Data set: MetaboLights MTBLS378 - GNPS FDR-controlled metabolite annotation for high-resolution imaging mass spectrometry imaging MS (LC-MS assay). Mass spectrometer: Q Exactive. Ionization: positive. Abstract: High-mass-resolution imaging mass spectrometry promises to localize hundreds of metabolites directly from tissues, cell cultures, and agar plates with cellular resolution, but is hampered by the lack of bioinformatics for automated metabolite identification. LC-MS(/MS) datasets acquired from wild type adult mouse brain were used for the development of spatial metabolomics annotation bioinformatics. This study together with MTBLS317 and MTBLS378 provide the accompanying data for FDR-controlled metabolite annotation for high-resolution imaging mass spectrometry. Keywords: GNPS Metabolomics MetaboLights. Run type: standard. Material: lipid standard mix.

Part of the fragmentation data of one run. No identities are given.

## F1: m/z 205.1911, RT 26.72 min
m/z = 52.9665 57.0708 71.0428 71.0472 87.0448 149.0232 205.1913
Abund = 0.05 0.06 0.64 0.11 1.00 0.55 0.42

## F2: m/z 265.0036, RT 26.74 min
m/z = 89.0087 151.9132 223.9787 241.9884 245.9444 248.0542 256.0031 265.0037
Abund = 0.04 0.05 0.06 0.28 0.06 0.05 0.57 1.00

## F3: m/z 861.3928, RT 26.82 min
m/z = 65.0260 69.9945 72.9706 73.1033 73.9821 121.1227 158.8198 184.0742 236.8756 312.9327 366.2331 745.4748 767.4574 825.4169
Abund = 0.03 0.03 0.06 0.03 0.03 0.03 0.04 0.20 0.04 0.04 0.04 0.45 1.00 0.43

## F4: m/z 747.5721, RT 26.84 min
m/z = 71.0126 71.0169 168.0447 184.0737 227.1498 437.0536 464.2267 521.7349 604.5375 723.6941 733.3816
Abund = 0.64 1.00 0.14 0.12 0.11 0.14 0.13 0.14 0.51 0.18 0.14

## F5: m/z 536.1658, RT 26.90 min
m/z = 72.0372 149.0456 167.0553 221.0852 223.0640 239.0959 281.0515 297.0835 299.0622 359.0301 415.0368 503.1089
Abund = 0.07 0.07 0.12 0.02 0.05 0.06 0.12 0.03 1.00 0.09 0.29 0.22

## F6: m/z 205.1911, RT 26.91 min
m/z = 71.0120 71.0163 87.0447 112.8816 149.0231 162.8221 205.1906
Abund = 0.34 0.33 1.00 0.04 0.44 0.05 0.37

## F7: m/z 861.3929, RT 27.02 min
m/z = 73.0809 75.9740 125.1682 161.8198 184.0744 723.6374 745.4775 767.4584 825.4188 827.9714
Abund = 0.06 0.03 0.03 0.03 0.07 0.06 0.44 1.00 0.38 0.05

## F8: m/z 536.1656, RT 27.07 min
m/z = 149.0456 167.0554 223.0647 239.0957 281.0516 299.0620 344.9753 359.0297 415.0367 503.1083
Abund = 0.07 0.15 0.05 0.07 0.13 1.00 0.02 0.10 0.27 0.20

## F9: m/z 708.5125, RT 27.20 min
m/z = 184.0740 551.3285 607.3917 663.4541
Abund = 0.09 0.24 0.76 1.00

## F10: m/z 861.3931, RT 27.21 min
m/z = 70.9823 184.0744 191.0236 299.0617 723.6533 726.4275 733.8505 745.4791 767.4595 825.4186 842.2352
Abund = 0.50 0.20 0.03 0.05 0.05 0.04 0.04 0.47 1.00 0.36 0.04

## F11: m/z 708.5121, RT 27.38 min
m/z = 184.0735 185.0771 495.2594 551.3293 607.2985 607.3915 607.5383 663.4547
Abund = 0.14 0.02 0.03 0.21 0.03 0.71 0.02 1.00

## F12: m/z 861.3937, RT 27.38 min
m/z = 83.9630 149.9003 165.0780 184.0738 723.7698 745.4765 767.4581 825.4127
Abund = 0.03 0.03 0.03 0.14 0.05 0.35 1.00 0.31

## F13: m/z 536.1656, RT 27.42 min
m/z = 149.0461 167.0555 239.0961 281.0515 299.0621 359.0300 415.0373 434.8323 503.1091 519.1375
Abund = 0.09 0.12 0.09 0.13 1.00 0.12 0.31 0.02 0.21 0.03

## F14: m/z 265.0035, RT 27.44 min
m/z = 122.9391 138.9392 152.0659 223.9776 241.9888 256.0035 265.0038
Abund = 0.04 0.04 0.03 0.06 0.20 0.58 1.00

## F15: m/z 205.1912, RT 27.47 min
m/z = 57.0707 61.9784 87.0447 148.8835 149.0237 168.0170 205.1918
Abund = 0.07 0.05 1.00 0.06 0.58 0.05 0.29

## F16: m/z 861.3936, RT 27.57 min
m/z = 70.9992 71.0034 100.1081 184.0736 409.8209 723.6834 745.4777 767.4583 825.4160
Abund = 0.09 0.42 0.03 0.24 0.03 0.05 0.51 1.00 0.40

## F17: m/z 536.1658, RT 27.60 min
m/z = 149.0453 167.0561 184.0738 223.0647 239.0949 281.0508 297.0835 299.0620 344.9800 359.0284 415.0374 503.1084
Abund = 0.03 0.12 0.02 0.03 0.08 0.14 0.02 1.00 0.02 0.12 0.27 0.23

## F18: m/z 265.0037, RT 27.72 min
m/z = 223.9778 241.9886 250.2166 256.0033 265.0039
Abund = 0.04 0.19 0.04 0.53 1.00

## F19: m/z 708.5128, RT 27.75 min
m/z = 184.0733 495.2703 551.3264 607.3914 663.4543
Abund = 0.17 0.02 0.22 0.78 1.00

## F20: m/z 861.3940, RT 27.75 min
m/z = 75.0098 184.0737 342.9023 354.8890 355.1735 533.3936 723.7158 745.4752 767.4561 825.4204
Abund = 0.03 0.47 0.04 0.04 0.04 0.04 0.04 0.49 1.00 0.44

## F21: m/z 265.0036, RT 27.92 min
m/z = 80.9488 85.9255 119.8804 168.8385 223.9769 237.9915 241.9892 255.9830 256.0034 265.0038
Abund = 0.02 0.02 0.02 0.02 0.04 0.03 0.15 0.02 0.73 1.00

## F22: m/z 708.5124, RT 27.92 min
m/z = 184.0736 363.1132 495.2655 551.3293 607.3918 621.8884 663.4542
Abund = 0.24 0.02 0.03 0.21 0.76 0.02 1.00

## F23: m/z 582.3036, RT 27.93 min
m/z = 58.9111 67.9340 103.1070 128.1253 146.0254 184.0735 292.8715 313.7227 439.2653 524.3469 582.3016
Abund = 0.04 0.04 0.05 0.04 0.04 1.00 0.05 0.06 0.05 0.05 0.28

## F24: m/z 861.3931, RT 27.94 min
m/z = 100.1132 152.8411 184.0734 745.4765 767.4600 804.7512 825.4172
Abund = 0.03 0.03 0.78 0.47 1.00 0.04 0.30

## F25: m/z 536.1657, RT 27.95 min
m/z = 149.0452 159.0419 167.0557 184.0737 239.0961 281.0531 297.0836 299.0619 344.9771 359.0300 415.0369 503.1051
Abund = 0.08 0.02 0.11 0.04 0.03 0.13 0.03 1.00 0.02 0.10 0.26 0.24

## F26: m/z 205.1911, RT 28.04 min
m/z = 85.0688 87.0448 149.0238 205.1920
Abund = 0.06 1.00 0.60 0.12

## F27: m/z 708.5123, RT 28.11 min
m/z = 71.0068 71.0112 184.0739 551.3284 552.4695 572.3043 607.3918 623.3361 627.1714 663.4548
Abund = 0.10 0.15 0.34 0.21 0.02 0.03 0.81 0.02 0.02 1.00

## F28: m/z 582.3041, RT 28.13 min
m/z = 184.0735 213.2196 382.2595 582.3071
Abund = 1.00 0.05 0.05 0.36

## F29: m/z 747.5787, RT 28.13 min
m/z = 72.8869 184.0735 307.2076 359.8649 604.5431 706.3452 723.8344
Abund = 0.06 1.00 0.07 0.07 0.56 0.09 0.10

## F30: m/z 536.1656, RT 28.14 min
m/z = 60.9375 149.0453 167.0561 184.0737 223.0668 239.0956 281.0525 299.0619 359.0290 415.0370 476.8586 503.1064 513.6149 519.1426
Abund = 0.02 0.04 0.14 0.06 0.03 0.06 0.13 1.00 0.05 0.29 0.03 0.20 0.03 0.03

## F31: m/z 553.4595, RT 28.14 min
m/z = 62.8875 184.0742 288.2619 344.0741 355.0730 499.2226 553.4595
Abund = 0.03 0.21 0.04 0.05 0.05 0.04 1.00

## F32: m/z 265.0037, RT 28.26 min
m/z = 151.0788 223.9774 227.9664 241.9877 256.0033 265.0038
Abund = 0.02 0.07 0.02 0.11 0.84 1.00

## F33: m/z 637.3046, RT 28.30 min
m/z = 65.8927 76.0841 184.0734 185.0754 222.1553 244.2670 555.4469 581.2432 637.3043
Abund = 0.04 0.04 0.32 0.04 0.05 0.05 0.07 1.00 0.87

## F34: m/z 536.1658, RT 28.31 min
m/z = 63.9927 87.9973 149.0460 167.0566 184.0738 223.0644 239.0965 281.0532 282.0750 299.0619 359.0293 415.0376 481.9711 502.9910 503.1068
Abund = 0.03 0.02 0.04 0.15 0.14 0.03 0.04 0.16 0.03 1.00 0.05 0.36 0.03 0.03 0.27

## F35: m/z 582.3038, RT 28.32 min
m/z = 101.9443 136.9638 184.0736 213.1918 285.1245 493.2001 582.3066
Abund = 0.03 0.03 1.00 0.04 0.04 0.04 0.34

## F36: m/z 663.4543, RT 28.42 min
m/z = 71.0453 119.1339 184.0736 382.0891 400.1649 402.8177 495.2690 546.5641 551.3286 607.3921 663.4586
Abund = 0.49 0.04 0.56 0.05 0.04 0.04 0.24 0.04 0.85 1.00 0.34

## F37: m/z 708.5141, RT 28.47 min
m/z = 71.1057 184.0736 185.0770 242.2294 551.3256 572.3046 607.3897 663.3422 663.4508
Abund = 0.11 1.00 0.08 0.02 0.07 0.02 0.24 0.03 0.34

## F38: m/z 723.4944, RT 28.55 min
m/z = 120.9665 184.0736 185.0768 441.2399 603.5347 625.5172 723.4962
Abund = 0.18 0.55 0.07 0.02 0.46 1.00 0.35

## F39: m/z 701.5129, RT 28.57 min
m/z = 155.0110 184.0736 265.2523 339.2886 603.5353
Abund = 0.04 0.33 0.10 0.07 1.00

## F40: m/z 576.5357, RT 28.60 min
m/z = 62.9586 99.0856 184.0735 196.1937 243.7564 554.2004
Abund = 0.03 0.04 1.00 0.04 0.04 0.06

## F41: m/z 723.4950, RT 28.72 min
m/z = 120.9665 184.0735 185.0771 603.5353 625.5177 723.4998
Abund = 0.14 1.00 0.11 0.41 0.89 0.31
